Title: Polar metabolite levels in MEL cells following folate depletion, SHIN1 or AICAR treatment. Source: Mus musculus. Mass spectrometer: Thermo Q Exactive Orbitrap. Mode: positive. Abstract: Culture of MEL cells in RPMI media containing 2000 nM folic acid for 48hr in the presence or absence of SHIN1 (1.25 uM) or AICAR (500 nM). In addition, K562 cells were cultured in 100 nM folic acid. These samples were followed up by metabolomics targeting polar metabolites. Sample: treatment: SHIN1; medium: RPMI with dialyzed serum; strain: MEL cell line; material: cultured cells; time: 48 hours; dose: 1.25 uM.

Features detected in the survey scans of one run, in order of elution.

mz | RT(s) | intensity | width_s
644.709 | 1102 | 2.5e5 | 14
582.708 | 1102 | 2.4e5 | 13
460.770 | 1103 | 5.2e5 | 16
622.727 | 1103 | 3.1e5 | 15
354.780 | 1103 | 1.1e6 | 16
398.770 | 1103 | 8.0e5 | 16
138.920 | 1105 | 4.3e5 | 30
560.727 | 1105 | 3.1e5 | 16
498.727 | 1105 | 2.9e5 | 13
232.842 | 1106 | 1.6e6 | 17
96.928 | 1106 | 1.3e6 | 13
376.788 | 1106 | 8.2e5 | 13
180.872 | 1106 | 4.9e5 | 17
234.840 | 1106 | 4.6e5 | 16
436.726 | 1106 | 3.5e5 | 16
338.832 | 1106 | 3.3e5 | 14
476.744 | 1106 | 2.9e5 | 13
314.787 | 1106 | 2.0e6 | 15
276.832 | 1106 | 1.1e6 | 15
370.754 | 1107 | 3.8e5 | 15
414.744 | 1107 | 3.5e5 | 13
250.892 | 1109 | 8.0e5 | 3
290.884 | 1109 | 2.6e5 | 2
251.055 | 1115 | 3.2e5 | 35
198.923 | 1116 | 3.1e5 | 25
243.981 | 1118 | 6.4e5 | 31
252.049 | 1118 | 3.5e5 | 37
277.095 | 1118 | 2.8e5 | 35
144.928 | 1134 | 1.5e6 | 26
89.107 | 1139 | 2.6e5 | 87
250.892 | 1140 | 3.4e5 | 21
184.074 | 1140 | 3.2e5 | 40
234.918 | 1140 | 3.1e5 | 50
290.884 | 1140 | 2.5e5 | 14
143.040 | 1170 | 6.6e5 | 71
104.071 | 1170 | 4.5e5 | 56
